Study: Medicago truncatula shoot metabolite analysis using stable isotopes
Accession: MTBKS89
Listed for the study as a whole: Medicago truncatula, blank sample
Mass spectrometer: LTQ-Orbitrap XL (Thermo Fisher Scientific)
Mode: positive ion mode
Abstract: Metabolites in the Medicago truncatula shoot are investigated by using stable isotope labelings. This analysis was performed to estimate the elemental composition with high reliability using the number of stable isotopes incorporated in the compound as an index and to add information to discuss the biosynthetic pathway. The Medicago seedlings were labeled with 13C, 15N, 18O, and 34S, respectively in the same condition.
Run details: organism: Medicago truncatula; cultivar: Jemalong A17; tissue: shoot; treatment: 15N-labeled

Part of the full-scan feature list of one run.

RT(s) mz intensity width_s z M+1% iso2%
310 149.107 2.8e6 7 1 7 -
311 147.113 8.8e5 10 1 7 5
313 131.129 9.1e6 11 - - -
316 135.117 2.3e6 6 - - -
321 122.925 4.1e6 5 - - -
324 131.129 1.4e7 14 1 5 7
324 135.118 3.5e6 7 1 6 -
324 134.120 1.8e6 10 1 5 11
325 169.085 1.0e6 13 1 6 9
325 132.126 9.2e5 17 1 8 -
327 135.117 3.7e6 17 1 5 -
328 131.129 1.3e7 7 - - -
330 258.900 1.6e6 19 - - -
331 106.951 1.9e6 21 - - -
331 342.861 1.3e6 18 - - -
333 122.925 1.9e7 9 1 1 13
333 190.912 3.3e6 19 1 2 17
333 510.785 1.6e6 16 1 7 35
333 426.823 1.6e6 16 1 7 28
333 594.746 1.3e6 16 1 7 44
333 678.708 1.2e6 13 1 9 42
333 762.669 9.9e5 12 1 20 54
334 274.874 5.0e6 18 1 4 23
334 358.835 3.2e6 16 1 5 26
334 442.797 2.8e6 13 1 5 34
334 526.759 2.6e6 13 1 7 45
334 610.720 1.5e6 12 1 6 48
334 694.682 1.4e6 12 1 10 51
334 778.643 9.9e5 10 1 22 72
336 290.848 1.1e7 13 1 3 29
336 542.733 2.9e6 12 1 7 51
336 458.771 2.8e6 12 1 5 44
336 374.809 2.4e6 12 1 4 36
336 626.694 1.1e6 10 1 5 54
337 206.886 8.8e6 15 1 2 22
337 165.071 2.8e6 22 1 6 4
337 141.008 1.4e6 15 1 5 7
337 203.027 1.4e6 15 1 8 7
339 122.925 1.8e7 7 1 1 16
339 212.852 2.9e6 6 - - -
339 296.814 2.4e6 6 - - -
339 174.896 1.9e6 6 - - -
339 103.052 1.2e6 30 - - -
340 215.054 1.1e6 6 - - -
340 253.010 8.3e5 6 - - -
342 175.119 2.2e7 4 1 7 76
342 216.066 4.0e6 7 - - -
342 213.075 2.9e6 6 - - -
342 255.019 2.6e6 6 - - -
342 191.154 2.6e6 7 - - -
342 189.160 2.4e6 6 - - -
342 177.098 2.4e6 10 - - -
342 215.069 1.3e6 5 - - -
342 338.981 1.2e6 6 - - -
342 254.022 9.6e5 6 - - -
342 301.025 8.9e5 6 - - -
343 179.107 1.4e8 7 1 0 -
343 178.110 5.3e7 5 1 1 17
343 217.063 1.0e7 7 1 7 8
343 176.116 1.0e7 7 1 6 42
343 357.207 9.2e6 5 - - -
343 356.210 8.0e6 5 - - -
343 353.219 5.7e6 5 - - -
343 355.213 3.6e6 5 - - -
343 395.163 3.2e6 5 - - -
343 394.166 2.4e6 5 - - -
343 354.216 2.3e6 5 - - -
343 391.175 1.9e6 5 - - -
343 343.171 1.2e6 6 - - -
343 199.040 8.2e5 5 - - -
344 179.107 8.8e7 8 1 0 1
346 172.014 2.0e6 5 - - -
346 156.077 1.3e6 13 - - -
346 171.017 1.1e6 5 - - -
346 159.068 8.4e5 13 - - -
347 135.055 1.6e8 4 1 7 -
347 107.047 1.1e6 8 - - -
347 157.037 8.1e5 11 - - -
350 135.055 2.4e8 7 1 4 1
350 134.058 5.4e7 10 1 1 20
350 269.103 2.4e7 10 1 9 2
350 268.106 1.2e7 10 1 10 19
350 267.109 7.0e6 10 1 9 16
350 403.151 2.8e6 10 1 13 -
350 536.201 2.5e6 8 2 35 -
350 402.154 1.9e6 10 - - -
350 535.204 1.6e6 8 2 76 -
350 401.156 1.6e6 10 - - -
350 117.031 1.5e6 10 - - -
350 266.112 1.4e6 10 1 10 47
350 537.198 1.4e6 8 1 16 -
350 670.249 9.8e5 8 1 42 -
350 669.252 8.4e5 8 2 59 -
352 135.060 1.9e6 11 - - -
354 148.074 3.0e6 4 1 11 37
355 135.055 1.4e8 6 - - -
357 149.071 2.1e7 7 1 5 1
357 148.074 7.0e6 6 1 5 16
357 131.047 3.8e6 6 1 7 -
357 147.077 2.0e6 7 1 5 17
357 283.118 1.0e6 7 - - -
357 130.050 9.0e5 7 - - -
360 184.074 3.9e6 6 - - -
360 185.071 3.7e6 9 1 5 -
360 121.063 1.7e6 6 1 6 -
361 135.055 5.4e7 7 - - -
361 103.052 1.5e6 13 - - -
363 134.058 1.2e7 7 - - -
363 193.123 2.3e6 4 1 9 -
363 149.058 1.3e6 4 - - -
364 265.112 6.9e6 9 1 13 1
364 189.135 1.6e6 7 1 8 20
364 192.126 1.1e6 7 - - -
369 149.058 7.8e6 9 1 5 -
369 148.061 1.6e6 6 - - -
369 135.078 1.3e6 7 1 6 -
371 135.055 6.5e6 6 - - -
371 105.104 6.4e6 7 1 6 -
371 104.107 3.9e6 7 1 1 9
371 105.068 1.1e6 6 - - -
371 265.095 8.9e5 7 1 9 -
373 179.094 1.2e6 6 1 6 -
374 104.107 3.5e6 10 1 1 10
374 195.087 1.6e6 7 1 5 1
374 133.061 8.0e5 38 - - -
376 181.050 2.0e6 6 - - -
377 137.047 1.3e6 4 - - -
377 119.024 9.6e5 11 1 4 -
379 178.059 2.4e6 4 1 8 37
379 136.050 1.8e6 9 1 3 -
380 137.047 3.8e6 4 1 3 -
382 181.050 2.9e7 8 1 4 1
382 180.053 1.5e7 8 1 4 9
382 179.056 6.8e6 8 1 4 8
382 361.093 5.1e6 8 1 8 1
382 360.096 4.8e6 8 - - -
382 177.062 4.6e6 8 1 4 4
382 178.059 4.3e6 9 1 4 6
382 359.099 3.4e6 8 - - -
382 358.102 2.5e6 8 - - -
382 357.105 2.5e6 8 1 9 -
382 356.108 1.1e6 8 - - -
383 137.047 4.4e6 9 1 3 -
383 315.098 1.2e6 15 1 10 -
385 136.050 1.8e6 9 1 3 7
385 314.101 9.8e5 15 1 9 12
386 219.006 2.0e6 15 1 4 7
386 218.009 9.4e5 17 - - -
388 123.066 1.1e6 6 - - -
389 135.055 5.3e6 12 - - -
393 163.040 1.1e6 5 1 14 -
394 477.172 3.9e6 14 1 18 3
394 381.080 3.8e6 15 1 13 7
394 523.167 3.6e6 12 1 17 3
394 522.170 1.8e6 12 - - -
394 476.175 9.3e5 14 - - -
394 865.284 8.6e5 10 1 30 9
394 521.173 8.5e5 12 - - -
396 360.150 8.4e6 12 1 13 2
396 325.113 3.4e6 8 1 12 2
396 343.124 2.6e6 12 1 12 2
396 702.267 1.9e6 8 1 19 4
396 162.043 1.5e6 7 - - -
396 707.223 1.3e6 12 1 30 7
396 361.148 1.2e6 12 1 15 -
396 685.241 1.2e6 8 1 27 5
396 343.103 1.2e6 8 1 12 -
396 388.182 1.2e6 8 1 14 -
396 1044.384 1.1e6 8 1 42 15
396 723.197 9.8e5 12 1 26 5
396 119.037 9.7e5 8 - - -
398 163.040 3.9e6 7 1 4 -
398 116.071 1.7e6 8 - - -
398 135.078 1.2e6 5 1 17 -
398 459.185 1.1e6 7 1 16 -
399 365.106 2.4e6 19 1 14 3
401 117.068 5.5e6 10 1 8 -
401 135.055 3.9e6 8 - - -
401 135.078 3.6e6 7 1 5 -
401 285.118 1.7e6 8 1 11 -
401 162.089 1.4e6 7 1 6 -
401 123.065 9.2e5 8 - - -
403 302.145 2.2e6 8 1 12 -
403 323.074 1.1e6 8 1 11 -
403 307.100 9.1e5 7 1 11 -
403 419.166 8.2e5 8 1 16 -
405 135.055 4.1e6 13 - - -
406 315.129 1.5e6 7 1 11 -
406 153.076 1.1e6 7 - - -
406 353.085 8.8e5 7 1 12 -
406 337.111 8.6e5 8 1 12 -
406 332.156 8.1e5 7 - - -
410 139.052 1.9e7 5 1 7 -
411 139.058 6.2e6 6 1 3 1
411 275.103 5.2e6 6 1 15 8
411 276.100 2.6e6 6 1 15 -
413 139.052 2.2e7 6 1 6 -
414 139.058 5.4e6 6 1 4 2
417 131.083 3.7e6 6 1 7 -
417 330.140 1.2e6 9 1 13 -
419 135.055 3.0e6 21 - - -
419 247.043 1.2e6 19 1 9 2
419 263.017 1.2e6 20 1 8 8
419 192.064 1.1e6 9 1 6 -
420 138.055 9.7e6 8 - - -
420 176.105 3.6e6 7 1 7 6
420 175.108 3.3e6 7 1 7 92
420 144.102 2.0e6 6 - - -
420 242.087 1.6e6 14 1 8 -
422 145.099 1.6e6 4 - - -
423 193.071 4.4e6 6 1 9 -
423 233.063 3.2e6 7 1 6 -
423 228.108 2.1e6 6 1 6 -
423 249.037 1.7e6 7 1 8 6
423 147.065 1.0e6 7 - - -
423 459.103 8.2e5 4 - - -
425 145.099 1.4e7 7 1 10 3
425 287.197 1.1e7 7 1 15 7
425 288.194 5.3e6 7 1 14 -
425 145.105 4.3e6 9 1 4 -
425 337.090 1.1e6 9 1 13 18
426 144.102 7.3e7 6 1 0 2
426 145.099 1.7e7 8 1 7 2
426 299.134 2.8e6 6 1 12 -
426 225.097 2.7e6 6 1 8 -
426 316.161 2.7e6 7 1 14 -
426 242.124 2.4e6 6 1 10 -
426 137.081 2.1e6 7 1 3 -
426 202.082 1.7e6 6 - - -
426 321.116 1.5e6 9 1 12 -
426 205.074 1.3e6 6 - - -
426 282.101 1.2e6 6 - - -
426 163.060 1.2e6 7 - - -
426 256.082 1.1e6 6 1 12 -
426 353.056 1.0e6 6 - - -
426 221.055 9.6e5 6 - - -
426 203.079 8.6e5 6 - - -
426 263.099 8.6e5 6 - - -
426 247.079 8.3e5 6 - - -
428 205.082 7.5e6 6 1 7 4
428 206.079 3.4e6 6 1 8 -
428 340.124 2.3e6 6 1 12 -
428 160.072 1.6e6 6 - - -
428 141.047 1.3e6 6 - - -
428 193.048 1.2e6 6 - - -
428 151.060 1.0e6 7 - - -
428 191.118 8.8e5 4 - - -
429 131.083 2.2e6 6 1 6 29
429 130.086 1.1e6 6 - - -
430 118.086 2.5e6 4 1 9 36
430 333.131 1.3e6 10 1 14 -
433 119.083 1.6e7 6 1 6 -
436 135.055 2.5e6 7 - - -
439 138.055 9.4e5 24 - - -
445 158.118 5.7e6 8 1 10 -
445 135.055 1.8e6 10 - - -
449 158.118 6.5e6 15 1 8 -
449 135.055 2.2e6 41 - - -
459 144.102 3.1e6 10 - - -
479 144.102 2.1e6 21 - - -
479 135.055 1.3e6 10 - - -
482 119.083 9.3e5 21 - - -
486 119.083 8.5e5 14 - - -
502 135.055 9.6e5 10 - - -
510 135.055 9.9e5 20 - - -
514 205.082 1.4e6 9 - - -
521 205.082 3.1e6 7 - - -
526 135.055 8.4e5 13 - - -
534 205.082 4.7e6 20 1 7 7
534 206.079 4.1e6 25 1 8 1
550 135.055 9.0e5 14 - - -
581 135.055 8.6e5 33 - - -
592 146.092 3.0e6 7 1 5 8
593 141.047 2.4e6 5 1 5 -
593 140.050 1.3e6 5 1 4 10
595 158.118 1.4e7 7 1 7 -
595 151.055 4.2e6 5 1 6 4
595 316.160 1.4e6 7 1 13 -
595 254.124 1.3e6 7 1 9 -
595 150.058 1.1e6 5 1 5 22
595 311.082 8.6e5 7 - - -
607 135.055 8.0e5 12 - - -
609 210.061 1.4e6 14 1 7 1
609 215.016 1.3e6 14 1 6 1
631 162.076 8.5e5 12 1 6 -
643 206.079 4.2e6 7 1 8 -
650 205.082 7.0e6 16 1 7 7
650 206.079 6.1e6 11 1 8 1
684 231.084 3.4e6 16 1 9 1
684 226.129 1.9e6 16 1 8 1
684 209.102 1.5e6 16 1 9 1
684 228.076 1.3e6 14 2 17 -
684 332.123 1.2e6 12 2 26 -
684 439.179 1.1e6 12 1 19 2
684 436.171 1.0e6 10 2 35 -
684 163.060 1.0e6 12 1 7 22
703 314.181 1.6e6 12 1 13 1
703 291.105 1.3e6 12 1 11 1
703 286.150 1.3e6 8 1 12 1
723 221.092 1.8e6 13 1 11 31
726 312.129 1.1e6 11 1 11 2
728 133.099 7.5e6 9 1 0 -
732 132.102 2.7e6 8 1 2 33
734 133.099 1.5e7 15 1 0 -
749 317.083 2.3e6 7 2 20 -
749 316.584 1.3e6 9 1 35 -
754 183.078 1.9e6 7 1 10 -
754 132.102 1.2e6 7 1 3 58
756 133.099 6.8e6 6 1 10 1
758 132.102 1.9e6 11 1 1 40
760 133.099 1.6e7 9 1 5 -
760 132.102 2.9e6 7 1 1 27
760 443.190 1.3e6 13 1 19 2
765 328.124 8.1e6 9 1 12 2
765 333.080 3.5e6 11 1 12 2
765 311.098 3.1e6 9 1 12 2
765 293.087 2.9e6 9 1 11 2
765 275.076 1.9e6 9 1 14 2
765 356.156 9.2e5 9 1 13 -
765 638.215 9.1e5 7 1 22 -
767 273.090 1.9e6 7 1 11 -
767 272.093 1.2e6 7 - - -
775 324.091 1.6e6 8 - - -
775 323.592 9.1e5 8 1 32 -
777 270.155 1.4e6 14 1 11 1
777 253.128 1.3e6 14 1 11 1
777 275.110 1.2e6 14 1 11 1
779 133.099 8.0e5 16 - - -
806 221.092 3.4e6 9 1 12 30
806 203.082 1.1e6 5 1 11 30
809 282.155 8.1e5 18 1 13 -
813 306.101 2.1e6 8 1 14 4
828 289.126 1.6e6 10 1 12 -
828 267.144 1.4e6 10 1 13 -
832 245.100 3.0e6 7 1 10 1
832 464.202 2.5e6 7 2 40 -
832 353.147 2.3e6 7 2 31 -
832 242.091 2.0e6 10 2 20 -
832 223.118 1.6e6 7 1 11 -
832 240.144 1.1e6 10 1 11 -
832 467.211 8.6e5 7 1 17 -
832 163.060 8.5e5 12 1 6 -
838 347.126 1.4e6 10 1 16 -
838 346.129 8.2e5 10 1 15 27
844 328.197 2.2e6 12 1 14 1
844 305.121 9.2e5 12 1 13 -
844 438.144 9.0e5 8 1 19 -
852 186.957 8.8e5 9 - - -
867 298.186 9.2e5 11 1 13 -
895 319.137 8.7e5 8 1 15 -
896 121.078 8.7e6 8 1 13 -
898 167.083 9.8e7 8 1 10 -
898 166.086 5.1e7 8 1 0 19
898 565.263 1.1e6 8 1 29 -
900 121.078 1.2e7 6 1 9 -
900 489.164 8.1e5 9 1 23 10
901 120.081 6.0e6 9 1 1 18
901 461.179 2.7e6 8 1 21 2
901 460.182 1.5e6 8 - - -
901 323.088 1.0e6 13 1 17 12
903 167.088 1.3e6 14 1 18 29
904 167.084 2.2e7 6 - - -
904 317.085 1.4e6 10 1 11 -
904 355.150 1.1e6 8 1 19 34
906 312.129 2.7e6 8 1 13 1
911 200.092 2.1e6 7 1 8 6
913 201.089 1.2e6 6 1 10 -
925 355.150 1.9e6 10 1 17 36
925 356.148 8.2e5 10 1 17 15
930 221.115 4.2e6 9 1 10 -
932 220.118 3.4e6 9 1 8 12
935 221.092 1.5e6 20 1 13 16
937 283.144 3.3e6 11 1 16 -
939 282.147 8.5e5 9 1 16 60
947 221.079 8.7e5 10 1 8 -
949 259.116 1.2e6 10 1 10 -
951 256.107 1.1e6 10 2 22 -
959 135.102 1.6e6 5 1 18 -
962 314.181 1.3e7 8 1 13 1
962 342.213 1.1e7 11 1 15 1
962 319.137 8.6e6 11 1 13 1
962 297.155 1.8e6 8 1 12 1
962 168.055 1.1e6 8 2 13 -
964 392.102 6.0e6 8 1 16 4
964 135.102 4.7e6 8 1 6 1
966 159.078 2.0e6 16 1 7 1
966 158.081 1.1e6 13 1 6 14
970 332.134 1.4e6 9 1 15 2
984 356.156 8.9e5 10 1 15 -
986 326.145 2.2e6 10 1 13 2
1005 342.176 2.9e6 8 1 15 1
1005 347.132 1.9e6 8 1 14 1
1030 326.145 1.5e7 10 1 13 2
1030 331.100 5.5e6 10 1 13 2
1030 634.257 3.9e6 10 1 25 6
1030 639.212 2.9e6 10 1 28 5
1030 291.108 2.0e6 10 1 13 2
1030 354.176 1.7e6 10 1 15 -
1030 231.050 1.7e6 10 1 10 -
1030 328.092 1.6e6 10 2 25 -
